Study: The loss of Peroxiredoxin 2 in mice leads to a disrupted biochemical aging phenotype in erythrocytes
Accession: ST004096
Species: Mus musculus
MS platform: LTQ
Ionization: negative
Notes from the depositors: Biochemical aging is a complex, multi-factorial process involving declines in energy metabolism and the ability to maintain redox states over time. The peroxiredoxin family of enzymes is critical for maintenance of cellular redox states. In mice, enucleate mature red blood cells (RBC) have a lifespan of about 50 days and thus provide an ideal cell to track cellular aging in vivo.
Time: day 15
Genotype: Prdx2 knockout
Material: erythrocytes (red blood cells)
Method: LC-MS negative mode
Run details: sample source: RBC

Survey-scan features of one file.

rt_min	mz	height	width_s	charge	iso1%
6.26	323.4	3.0e3	6	-	-
6.26	438.5	3.0e3	4	-	-
6.26	431.4	2.9e3	4	-	-
6.26	740.5	2.4e3	4	-	-
6.26	816.3	1.9e3	4	-	-
6.26	580.8	1.9e3	3	-	-
6.27	330.7	1.5e4	4	-	-
6.27	399.1	8.3e3	3	-	-
6.27	681.6	4.8e3	3	-	-
6.27	344.2	4.1e3	4	-	-
6.27	368.4	3.7e3	9	-	-
6.27	383.7	3.6e3	2	-	-
6.27	437.6	3.1e3	7	-	-
6.27	658.6	2.3e3	2	-	-
6.27	931.9	1.5e3	2	-	-
6.28	425.3	1.6e4	2	1	45
6.28	338.5	9.4e3	6	-	-
6.28	336.2	5.1e3	2	-	-
6.28	555.6	4.2e3	9	-	-
6.28	812.5	3.3e3	4	-	-
6.28	375.2	3.1e3	7	-	-
6.28	724.5	2.8e3	4	-	-
6.28	342.5	2.6e3	13	-	-
6.28	488.8	2.6e3	3	-	-
6.28	378.6	2.2e3	2	-	-
6.28	570.6	2.0e3	3	-	-
6.28	692.6	2.9e3	3	-	-
6.29	288.3	2.6e3	2	-	-
6.30	380.6	3.3e3	5	-	-
6.30	375.7	3.0e3	2	-	-
6.30	414.5	2.9e3	4	-	-
6.30	377.6	2.2e3	2	-	-
6.30	455.4	2.0e3	7	-	-
6.31	250.3	6.7e3	6	-	-
6.31	258.7	5.1e3	3	-	-
6.31	386.0	3.1e3	4	-	-
6.31	240.1	3.1e3	12	-	-
6.31	824.7	2.2e3	2	-	-
6.31	454.7	1.8e3	4	-	-
6.31	434.5	1.7e3	6	-	-
6.31	545.5	1.5e3	2	-	-
6.31	526.4	1.4e3	3	-	-
6.31	431.7	4.9e3	2	-	-
6.31	439.9	4.1e3	3	-	-
6.31	322.4	3.3e3	3	-	-
6.31	337.3	3.2e3	9	-	-
6.31	778.3	2.2e3	2	-	-
6.32	334.5	9.1e3	7	-	-
6.32	328.7	8.7e3	11	-	-
6.32	301.2	7.7e3	23	-	-
6.32	378.2	4.6e3	2	-	-
6.32	220.2	4.0e3	7	-	-
6.32	389.9	2.8e3	2	-	-
6.32	353.9	2.8e3	3	-	-
6.32	294.2	2.5e3	6	-	-
6.32	464.0	2.5e3	2	-	-
6.32	490.9	2.2e3	2	-	-
6.32	451.5	2.1e3	7	-	-
6.32	306.3	1.8e3	8	-	-
6.33	242.2	1.1e4	28	-	-
6.33	442.9	4.4e3	5	-	-
6.33	407.6	3.6e3	2	-	-
6.33	376.6	3.3e3	7	-	-
6.33	397.6	3.1e3	4	-	-
6.33	523.9	3.1e3	5	-	-
6.33	484.6	3.0e3	3	-	-
6.33	681.2	2.6e3	2	-	-
6.33	625.2	2.6e3	4	-	-
6.33	288.6	2.5e3	5	-	-
6.33	586.4	2.3e3	3	-	-
6.33	426.6	2.2e3	3	-	-
6.33	425.8	2.1e3	3	-	-
6.33	466.7	1.8e3	4	-	-
6.33	561.1	1.5e3	2	-	-
6.34	356.6	8.5e3	4	1	29
6.34	234.1	4.1e3	3	-	-
6.34	370.7	4.0e3	6	-	-
6.34	203.2	3.9e3	5	-	-
6.34	379.1	3.6e3	2	-	-
6.34	415.1	3.4e3	6	-	-
6.34	482.6	2.5e3	2	-	-
6.34	524.5	2.0e3	3	-	-
6.34	544.5	2.0e3	3	-	-
6.34	496.7	1.8e3	4	-	-
6.34	449.6	1.7e3	8	-	-
6.34	788.6	1.6e3	3	-	-
6.34	539.9	1.6e3	5	-	-
6.34	499.6	1.4e3	6	-	-
6.34	400.3	7.6e3	4	-	-
6.34	345.6	4.6e3	5	-	-
6.34	348.7	3.9e3	2	-	-
6.34	327.6	3.4e3	6	-	-
6.34	387.5	3.2e3	5	-	-
6.34	428.4	3.0e3	3	-	-
6.34	288.3	2.4e3	6	-	-
6.34	518.6	2.0e3	2	-	-
6.34	493.5	1.9e3	3	-	-
6.34	613.0	1.8e3	3	-	-
6.34	335.8	1.8e3	4	-	-
6.34	572.8	1.7e3	3	-	-
6.34	512.7	1.7e3	5	-	-
6.35	251.1	7.1e3	10	-	-
6.35	417.0	5.2e3	4	-	-
6.35	273.1	3.9e3	5	-	-
6.35	274.3	3.5e3	6	-	-
6.35	439.4	3.0e3	2	-	-
6.35	408.5	2.4e3	4	-	-
6.35	110.2	2.4e3	7	-	-
6.35	482.1	2.4e3	2	-	-
6.35	546.1	2.2e3	2	-	-
6.35	424.8	2.2e3	2	-	-
6.35	395.2	2.1e3	9	-	-
6.35	510.3	1.9e3	2	-	-
6.35	472.0	1.8e3	3	-	-
6.35	625.9	1.7e3	2	-	-
6.35	588.5	1.4e3	4	-	-
6.36	440.6	6.5e3	5	-	-
6.36	441.9	5.1e3	7	-	-
6.36	371.1	4.7e3	7	-	-
6.36	328.3	4.3e3	4	-	-
6.36	429.5	3.3e3	5	-	-
6.36	409.7	3.3e3	7	-	-
6.36	289.0	3.2e3	3	-	-
6.36	524.8	3.2e3	2	-	-
6.36	308.5	3.2e3	2	-	-
6.36	480.8	3.0e3	5	-	-
6.36	268.2	2.7e3	6	-	-
6.36	427.7	2.6e3	4	-	-
6.36	456.3	2.6e3	7	-	-
6.36	468.6	2.0e3	7	-	-
6.36	839.7	1.7e3	4	-	-
6.36	435.8	1.6e3	4	-	-
6.36	457.3	1.5e3	3	-	-
6.36	398.7	6.9e3	2	-	-
6.36	356.1	5.1e3	6	-	-
6.36	264.9	4.9e3	4	-	-
6.36	396.7	3.3e3	3	-	-
6.36	355.0	3.1e3	6	-	-
6.36	423.9	2.9e3	1	-	-
6.36	443.8	2.9e3	2	-	-
6.36	431.1	2.7e3	3	-	-
6.36	238.2	2.4e3	7	-	-
6.36	413.0	2.4e3	5	-	-
6.36	420.1	2.3e3	3	-	-
6.36	688.6	1.9e3	3	-	-
6.36	576.5	1.9e3	4	-	-
6.36	402.8	1.9e3	6	-	-
6.36	608.6	1.8e3	3	-	-
6.37	400.9	9.4e3	13	-	-
6.37	460.7	4.1e3	4	-	-
6.37	331.4	3.7e3	2	-	-
6.37	140.2	3.6e3	18	-	-
6.37	476.4	3.3e3	3	-	-
6.37	513.5	1.5e3	3	-	-
6.37	529.8	1.4e3	3	-	-
6.38	372.6	9.9e3	7	-	-
6.38	395.8	2.9e3	4	-	-
6.38	481.6	2.4e3	3	-	-
6.38	276.0	1.9e3	6	-	-
6.38	978.0	1.7e3	4	-	-
6.38	462.9	1.6e3	3	-	-
6.38	670.5	1.6e3	2	-	-
6.39	321.6	3.3e3	4	-	-
6.39	427.2	2.4e3	3	-	-
6.39	629.5	2.4e3	1	-	-
6.39	390.9	2.0e3	5	-	-
6.39	531.6	1.8e3	4	-	-
6.39	491.0	1.7e3	3	-	-
6.39	504.5	1.7e3	5	-	-
6.39	508.5	1.5e3	3	-	-
6.39	467.1	1.5e3	3	-	-
6.39	286.5	5.9e3	10	-	-
6.39	302.4	5.0e3	10	-	-
6.39	463.7	3.7e3	2	-	-
6.39	275.1	3.6e3	11	-	-
6.39	468.8	3.2e3	3	-	-
6.39	522.6	2.9e3	6	-	-
6.39	486.6	2.4e3	1	-	-
6.39	556.4	2.1e3	6	-	-
6.39	488.5	1.7e3	3	-	-
6.39	590.7	1.7e3	3	-	-
6.39	907.2	1.3e3	6	-	-
6.40	329.9	5.5e3	2	-	-
6.40	418.0	3.3e3	7	-	-
6.40	484.6	2.5e3	1	-	-
6.40	379.5	2.3e3	7	-	-
6.40	425.5	2.1e3	3	-	-
6.40	571.7	2.1e3	3	-	-
6.40	671.5	2.0e3	4	-	-
6.40	482.6	1.7e3	3	-	-
6.40	502.3	1.6e3	4	-	-
6.40	524.3	1.6e3	3	-	-
6.40	385.5	1.5e3	4	-	-
6.40	444.9	1.5e3	7	-	-
6.41	403.2	2.2e3	5	-	-
6.41	355.6	1.8e3	3	-	-
6.41	360.6	1.8e3	2	-	-
6.41	492.6	1.8e3	3	-	-
6.41	350.2	1.7e3	3	-	-
6.41	421.8	1.6e3	3	-	-
6.41	378.1	1.4e3	4	-	-
6.41	258.5	5.3e3	3	-	-
6.41	266.6	3.7e3	3	-	-
6.41	290.2	1.4e3	4	-	-
6.42	338.2	3.2e3	4	-	-
6.42	600.3	1.9e3	2	-	-
6.42	405.2	1.7e3	5	-	-
6.42	561.0	1.7e3	4	-	-
6.42	527.5	1.5e3	4	-	-
6.42	468.1	1.4e3	4	-	-
6.43	250.3	4.2e3	5	-	-
6.43	443.8	3.1e3	5	-	-
6.43	324.4	2.5e3	3	-	-
6.43	448.4	2.3e3	2	-	-
6.43	643.6	1.8e3	3	-	-
6.43	538.7	1.7e3	2	-	-
6.43	478.8	1.7e3	5	-	-
6.43	540.6	1.6e3	2	-	-
6.43	532.3	1.6e3	3	-	-
6.44	441.4	2.2e3	2	-	-
6.44	396.1	1.9e3	2	-	-
6.44	354.5	1.8e3	7	-	-
6.44	387.4	1.6e3	2	-	-
6.44	438.2	1.6e3	3	-	-
6.44	352.3	1.6e3	3	-	-
6.44	359.9	1.8e3	3	-	-
6.44	472.6	1.6e3	6	1	50
6.44	516.3	1.4e3	3	-	-
6.44	686.2	1.4e3	2	-	-
6.45	258.9	6.2e3	6	-	-
6.45	430.0	2.9e3	2	1	26
6.45	357.7	2.1e3	3	-	-
6.45	395.0	1.8e3	3	-	-
6.45	415.4	1.8e3	3	-	-
6.45	485.7	1.8e3	4	-	-
6.46	373.2	4.3e3	3	-	-
6.46	372.1	3.4e3	3	-	-
6.46	311.3	3.1e3	7	-	-
6.46	628.5	1.5e3	1	-	-
6.46	634.5	1.4e3	4	-	-
6.46	555.5	1.4e3	3	-	-
6.47	481.3	1.5e3	3	-	-
6.47	462.8	1.4e3	3	-	-
6.47	466.8	1.3e3	5	-	-
6.47	370.9	2.2e3	4	-	-
6.47	410.5	1.8e3	4	-	-
6.47	360.2	1.5e3	4	-	-
6.47	604.6	1.4e3	4	-	-
6.48	426.0	1.5e3	7	-	-
6.49	298.2	1.7e3	3	-	-
6.49	613.0	1.4e3	8	-	-
6.49	373.7	1.4e3	6	-	-
6.49	368.5	1.4e3	3	-	-
6.49	328.3	4.6e3	4	-	-
6.49	245.1	3.3e3	11	-	-
6.49	326.5	2.8e3	6	-	-
6.49	418.4	2.6e3	3	-	-
6.49	266.2	2.3e3	5	-	-
6.49	287.7	2.1e3	3	-	-
6.49	397.2	2.0e3	4	-	-
6.49	305.2	1.7e3	3	-	-
6.49	480.5	1.5e3	3	-	-
6.49	638.8	1.4e3	3	-	-
6.49	490.5	1.3e3	4	-	-
6.50	401.0	2.9e3	2	-	-
6.50	415.9	2.4e3	1	-	-
6.50	614.7	1.8e3	3	-	-
6.50	502.1	1.7e3	5	-	-
6.50	432.8	1.6e3	5	-	-
6.50	486.5	1.6e3	3	-	-
6.50	307.3	1.5e3	4	-	-
6.51	314.8	3.4e3	7	-	-
6.51	339.5	2.3e3	6	-	-
6.51	349.2	1.5e3	5	-	-
6.51	445.5	1.4e3	6	-	-
6.51	424.6	1.3e3	8	-	-
6.52	280.4	3.7e3	8	-	-
6.52	327.2	3.4e3	2	-	-
6.52	331.0	2.8e3	5	-	-
6.52	370.0	1.5e3	3	-	-
6.52	562.5	1.5e3	3	-	-
6.52	355.0	2.1e3	7	-	-
6.52	312.4	1.8e3	6	-	-
6.52	517.5	1.7e3	2	-	-
6.52	344.1	1.7e3	7	-	-
6.52	550.8	1.5e3	2	-	-
6.52	366.4	1.4e3	16	-	-
6.52	423.3	1.4e3	5	-	-
6.52	461.0	1.3e3	9	-	-
6.53	287.3	2.3e3	7	-	-
6.53	414.9	1.5e3	5	-	-
6.54	474.7	2.2e3	2	-	-
6.54	460.0	1.9e3	5	-	-
6.54	374.1	1.9e3	4	-	-
6.55	351.2	3.8e3	22	-	-
6.55	308.4	1.4e3	3	-	-
6.55	350.4	3.0e3	5	-	-
6.55	335.9	1.8e3	4	-	-
6.55	313.6	1.3e3	3	-	-
6.56	363.6	3.8e3	4	-	-
6.57	393.1	1.4e3	6	-	-
6.57	645.0	1.3e3	3	-	-
6.58	418.1	1.4e3	3	-	-
6.58	352.2	1.4e3	10	-	-
6.58	343.1	1.8e3	4	-	-
6.58	411.7	1.4e3	5	-	-
6.59	372.4	3.6e3	3	-	-
6.59	250.7	3.1e3	4	-	-
6.59	313.3	1.6e3	4	-	-
6.59	327.8	1.5e3	7	-	-
6.60	329.2	3.8e3	9	-	-
6.60	302.2	2.7e3	13	-	-
6.60	325.8	1.7e3	5	-	-
6.61	287.9	2.3e3	5	-	-
6.61	110.2	1.4e3	4	-	-
6.61	403.6	1.3e3	3	-	-
6.61	329.9	2.3e3	11	-	-
6.61	476.7	1.3e3	2	-	-
6.62	400.6	1.6e3	4	-	-
6.62	486.9	1.4e3	3	-	-
6.63	432.5	1.4e3	4	-	-
6.63	268.5	1.6e3	4	-	-
6.63	349.1	1.3e3	3	-	-
6.64	127.1	1.4e4	2	-	-
6.66	350.4	1.7e3	6	-	-
6.66	332.8	2.2e3	9	-	-
6.66	312.5	1.7e3	2	-	-
6.68	478.0	1.5e3	8	-	-
6.69	338.3	2.4e3	9	-	-
6.70	106.3	1.2e4	22	-	-
6.70	330.3	2.6e3	7	-	-
6.70	410.8	1.4e3	6	-	-
6.71	351.0	2.5e3	10	-	-
6.71	372.0	1.4e3	3	-	-
6.72	240.2	2.2e3	4	-	-
6.73	266.4	1.6e3	8	-	-
6.73	314.1	1.5e3	4	-	-
6.73	348.9	1.3e3	2	-	-
6.74	326.4	2.0e3	6	-	-
6.74	263.0	1.6e3	4	-	-
6.75	234.2	1.8e3	5	-	-
6.75	314.7	1.5e3	7	-	-
6.76	216.2	1.7e3	5	-	-
6.77	250.3	2.1e3	5	-	-
6.78	337.9	1.7e3	6	-	-
6.80	240.6	2.0e3	2	-	-
6.85	330.7	2.2e3	10	-	-
6.85	325.1	1.6e3	4	-	-
6.85	294.8	1.5e3	3	-	-
6.85	280.3	1.5e3	3	-	-
6.86	272.9	1.8e3	10	-	-
6.88	328.7	2.1e3	5	-	-
6.88	315.6	1.4e3	11	-	-
6.91	328.4	1.5e3	3	-	-
6.92	327.1	2.3e3	2	-	-
6.93	263.0	1.4e3	6	-	-
6.94	146.1	5.4e3	12	-	-
6.94	326.3	1.6e3	7	-	-
6.94	280.3	1.7e3	6	-	-
6.95	372.2	1.9e3	4	-	-
6.95	312.5	1.4e3	4	-	-
6.96	294.4	1.4e3	5	-	-
6.98	314.6	2.0e3	7	-	-
6.99	332.7	1.4e3	5	-	-
6.99	335.0	1.4e3	3	-	-
7.01	326.8	1.4e3	10	-	-
7.05	329.1	2.3e3	5	-	-
7.05	338.8	1.5e3	11	-	-
7.06	249.2	1.4e3	3	-	-
7.07	311.1	1.5e3	6	-	-
7.11	315.2	1.5e3	9	-	-
7.11	363.0	1.5e3	3	-	-
7.14	267.1	1.9e3	9	-	-
7.14	363.4	1.8e3	3	-	-
7.15	286.9	1.8e3	4	-	-
7.15	298.5	1.3e3	7	-	-
7.16	329.2	1.4e3	4	-	-
7.17	245.0	2.2e3	6	-	-
7.19	258.5	1.8e3	6	-	-
7.20	156.3	2.9e3	21	-	-
7.22	266.4	1.3e3	3	-	-
7.23	280.3	1.7e3	5	-	-
7.23	236.2	1.4e3	7	-	-
7.24	327.0	1.5e3	5	-	-
7.25	338.6	1.6e3	9	-	-
7.26	363.5	1.6e3	4	-	-
7.26	221.1	1.4e3	10	-	-
7.26	330.9	1.4e3	5	-	-
7.27	258.4	2.4e3	4	-	-
7.28	315.5	1.4e3	4	-	-
7.31	300.4	2.2e3	5	-	-
7.33	258.4	1.4e3	6	-	-
7.33	296.4	1.3e3	3	-	-
7.35	315.9	1.8e3	4	-	-
7.36	244.5	1.7e3	6	-	-
7.40	266.3	1.5e3	2	-	-
7.40	338.5	1.4e3	4	-	-
7.41	244.2	1.4e3	4	-	-
7.43	298.7	1.4e3	1	-	-
7.46	228.3	3.0e3	11	-	-
